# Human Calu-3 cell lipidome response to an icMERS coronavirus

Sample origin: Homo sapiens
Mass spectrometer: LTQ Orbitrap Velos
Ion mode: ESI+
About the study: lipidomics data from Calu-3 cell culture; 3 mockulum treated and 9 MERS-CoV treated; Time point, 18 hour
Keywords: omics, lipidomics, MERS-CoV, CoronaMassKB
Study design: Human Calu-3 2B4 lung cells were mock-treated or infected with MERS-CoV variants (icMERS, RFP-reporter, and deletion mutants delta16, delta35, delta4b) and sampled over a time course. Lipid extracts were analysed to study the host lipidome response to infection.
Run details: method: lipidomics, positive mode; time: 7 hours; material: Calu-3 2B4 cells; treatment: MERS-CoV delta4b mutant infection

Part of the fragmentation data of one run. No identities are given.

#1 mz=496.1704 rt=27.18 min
+++ [33-100%]: 478.4517, 479.5091
++ [8-33%]: 184.0520, 411.1166, 440.4065, 477.4607
+ [0-8%]: 326.1885, 345.2394, 355.2151, 407.4511, 415.4149, 432.4896, 436.3425, 437.4329, 438.3376, 439.3936, 451.8994, 453.3069, 460.4123, 461.6759

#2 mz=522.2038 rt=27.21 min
+++ [33-100%]: 445.1367
++ [8-33%]: 504.3883
+ [0-8%]: 184.0303, 436.8035, 477.4046, 503.3417

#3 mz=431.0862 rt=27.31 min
+++ [33-100%]: 160.9274, 224.9804, 311.3062, 319.0085, 320.9663, 343.0504, 375.1418
++ [8-33%]: 179.0401, 208.9784, 312.3882, 335.1540, 341.1213, 342.1053, 360.4349, 361.1819, 413.4998
+ [0-8%]: 243.1027, 344.1959, 357.2998, 367.3074, 371.3481, 373.2662, 376.2345, 403.4851, 414.9920

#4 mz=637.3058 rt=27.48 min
+++ [33-100%]: 581.2881, 629.0446
+ [0-8%]: 353.2314, 393.0879, 502.9383, 525.1952

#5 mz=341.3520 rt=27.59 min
+++ [33-100%]: 323.3704, 324.3951
++ [8-33%]: 85.0840, 126.9768, 138.9374, 183.0916, 193.0739, 209.0695, 211.1144, 229.1998, 239.2592, 267.3224, 281.3093, 283.2526, 298.2915, 306.2996, 315.0228, 325.1835
+ [0-8%]: 151.0655, 152.0116, 153.1912, 155.0863, 173.0561, 177.0097, 227.1156, 235.1686, 251.2341, 257.1880, 259.1688, 269.2322, 272.0974, 279.1793, 294.3468, 297.3127, 311.3454, 333.3307

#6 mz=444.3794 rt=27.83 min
+++ [33-100%]: 300.3630, 311.3360, 426.3102, 427.3253, 429.2041
++ [8-33%]: 225.2254, 301.3116, 325.3351, 339.2410, 341.1454, 359.3185, 360.0840, 370.3625, 381.3267, 384.2827, 386.3456, 387.2030, 388.3313, 399.3373, 401.2995, 402.1992, 416.4265
+ [0-8%]: 124.0377, 177.1166, 216.0288, 237.1058, 243.9788, 285.2904, 294.1485, 307.3043, 324.3344, 331.2190, 345.1477, 374.2998, 385.2988, 409.3145

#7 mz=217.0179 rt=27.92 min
+++ [33-100%]: 155.0244, 157.0764, 173.1310, 199.0589
++ [8-33%]: 129.1082, 161.1890, 175.1026, 189.1263
+ [0-8%]: 85.1180, 110.8647, 143.0193, 147.0944, 158.0008, 180.9191, 190.0843

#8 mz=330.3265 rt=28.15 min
+++ [33-100%]: 313.3009, 330.3275
++ [8-33%]: 312.3177
+ [0-8%]: 96.0883, 109.1009, 269.2766

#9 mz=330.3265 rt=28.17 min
+++ [33-100%]: 313.2812
++ [8-33%]: 270.1989, 312.2887, 330.3249
+ [0-8%]: 252.9822

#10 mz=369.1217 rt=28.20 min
+++ [33-100%]: 149.0448, 281.0512, 299.0617
++ [8-33%]: 147.0656, 167.0554, 340.3577
+ [0-8%]: 181.0260, 341.3599, 369.1249

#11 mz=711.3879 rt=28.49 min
+++ [33-100%]: 653.3851
++ [8-33%]: 369.2824
+ [0-8%]: 651.6084, 693.6162

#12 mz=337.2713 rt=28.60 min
+++ [33-100%]: 307.3472, 319.3089
++ [8-33%]: 221.1834, 279.1088, 301.3196
+ [0-8%]: 97.0582, 151.1995, 207.2270, 217.1861, 259.2669, 320.2144

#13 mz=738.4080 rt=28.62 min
+++ [33-100%]: 738.4079
++ [8-33%]: 213.1252, 548.2732
+ [0-8%]: 191.1429, 530.2588

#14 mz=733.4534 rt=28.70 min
+++ [33-100%]: 184.0445, 648.4999, 698.5735, 715.6471, 716.5125
++ [8-33%]: 185.0529, 284.3540, 342.2200, 369.3690, 496.4933, 550.4537, 559.5880, 565.0482, 575.4238, 601.6530, 603.5397, 609.6564, 659.6810, 673.6353, 674.5974, 675.5218, 690.3507, 725.0555
+ [0-8%]: 225.9930, 353.2278, 363.9805, 386.2668, 438.3991, 452.4844, 541.1946, 592.3228, 635.7171, 651.8926, 672.4261, 719.6331, 724.1289

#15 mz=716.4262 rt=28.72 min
+++ [33-100%]: 207.0386, 410.2043, 548.2094, 660.4227
++ [8-33%]: 191.0647, 604.4839, 699.7069
+ [0-8%]: 285.2474, 508.4745, 546.3690, 631.2978, 658.7274, 698.7225

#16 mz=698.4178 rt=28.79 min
+++ [33-100%]: 508.2434, 642.3350
++ [8-33%]: 452.1975, 586.3344, 681.6821
+ [0-8%]: 191.0018, 600.5797

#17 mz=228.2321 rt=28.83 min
+++ [33-100%]: 170.0919, 193.0695, 210.1739, 211.1584
++ [8-33%]: 85.0802, 88.0815, 123.0360, 137.1651, 169.1216, 171.1999, 175.1230, 186.1287
+ [0-8%]: 72.0094, 116.0779, 181.8828, 184.1049, 187.2215

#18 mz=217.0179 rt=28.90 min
+++ [33-100%]: 155.0351, 157.0535, 173.0067, 199.0164
++ [8-33%]: 121.1330, 128.9387, 129.9501, 157.9921, 172.0358, 175.0289, 189.1794
+ [0-8%]: 114.0997, 132.9357, 135.0808, 137.1544, 143.0849, 148.0222

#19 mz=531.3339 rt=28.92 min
+++ [33-100%]: 513.5048
++ [8-33%]: 405.3799, 417.3415, 428.7000, 433.3947, 443.5186, 473.4632, 474.6751, 490.7808, 514.4062
+ [0-8%]: 259.2563, 261.2459, 309.3489, 317.1900, 331.3084, 349.1622, 399.3988, 401.4932, 437.4530, 439.8427, 446.1562, 447.0547, 452.2629, 455.4510, 471.2052, 485.4312, 487.8072, 489.7399, 495.5175, 496.3779, 499.9315, 515.5160

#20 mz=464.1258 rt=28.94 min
+++ [33-100%]: 445.4817, 446.5077, 447.2501
++ [8-33%]: 223.1728, 280.3204, 400.3983, 403.7866, 405.2129, 419.4563, 420.3616, 427.4158, 428.4366, 429.2943
+ [0-8%]: 135.0599, 163.0884, 177.0842, 179.1005, 191.1189, 206.9473, 211.1766, 239.1526, 265.2462, 303.9390, 319.3802, 334.2735, 335.3282, 374.3629, 377.3190, 379.1259, 401.2035, 406.2877, 407.1051, 408.3107, 418.0397, 422.8073, 433.1664

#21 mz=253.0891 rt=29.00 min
+++ [33-100%]: 193.0538, 211.0304, 235.1703
++ [8-33%]: 59.0706, 151.1831, 175.1157, 177.0249, 195.2238, 196.1681, 207.1941
+ [0-8%]: 85.0625, 126.9252, 128.8886, 153.1052, 157.0560, 165.0815, 168.9606, 193.9840, 209.1220, 217.2283, 236.2277

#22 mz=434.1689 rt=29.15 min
+++ [33-100%]: 385.1773
++ [8-33%]: 237.0651, 417.0871
+ [0-8%]: 416.0781

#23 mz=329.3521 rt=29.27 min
+++ [33-100%]: 98.9840
++ [8-33%]: 128.9537, 174.9926, 175.0743, 195.0369, 197.0787, 226.8858, 245.1974, 253.8951, 255.1216, 268.2654, 301.3278, 311.3156
+ [0-8%]: 181.9283, 226.2384

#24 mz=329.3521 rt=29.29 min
+++ [33-100%]: 250.9427, 252.9258, 301.3534, 311.2669
++ [8-33%]: 174.9225, 177.0693, 209.0591, 269.1065, 273.1423, 293.2591, 312.3489
+ [0-8%]: 95.0614, 109.0760, 151.0656, 163.1300, 189.0822, 197.1744, 199.0717, 207.2222, 227.0669, 231.1338, 234.2762, 245.1599, 255.1178, 257.3018, 271.3287, 287.1592

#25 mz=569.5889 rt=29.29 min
+++ [33-100%]: 284.2949, 285.2982, 286.3013
+ [0-8%]: 128.9525

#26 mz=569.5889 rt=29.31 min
+++ [33-100%]: 284.2502, 285.2559, 286.2352

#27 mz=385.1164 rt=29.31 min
+++ [33-100%]: 163.0605
++ [8-33%]: 149.0449, 181.0710, 281.0512, 299.0618
+ [0-8%]: 237.0795, 297.0461

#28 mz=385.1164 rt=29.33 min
+++ [33-100%]: 162.9946
++ [8-33%]: 367.3552
+ [0-8%]: 181.0613, 281.0448

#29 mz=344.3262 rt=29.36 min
+++ [33-100%]: 201.1274
++ [8-33%]: 173.0953, 219.1374
+ [0-8%]: 264.9218

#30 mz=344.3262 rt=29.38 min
+++ [33-100%]: 201.0233, 326.3578
++ [8-33%]: 219.0961, 284.2058, 327.2788
+ [0-8%]: 128.9196, 201.9728, 229.0833, 299.2323, 301.1009
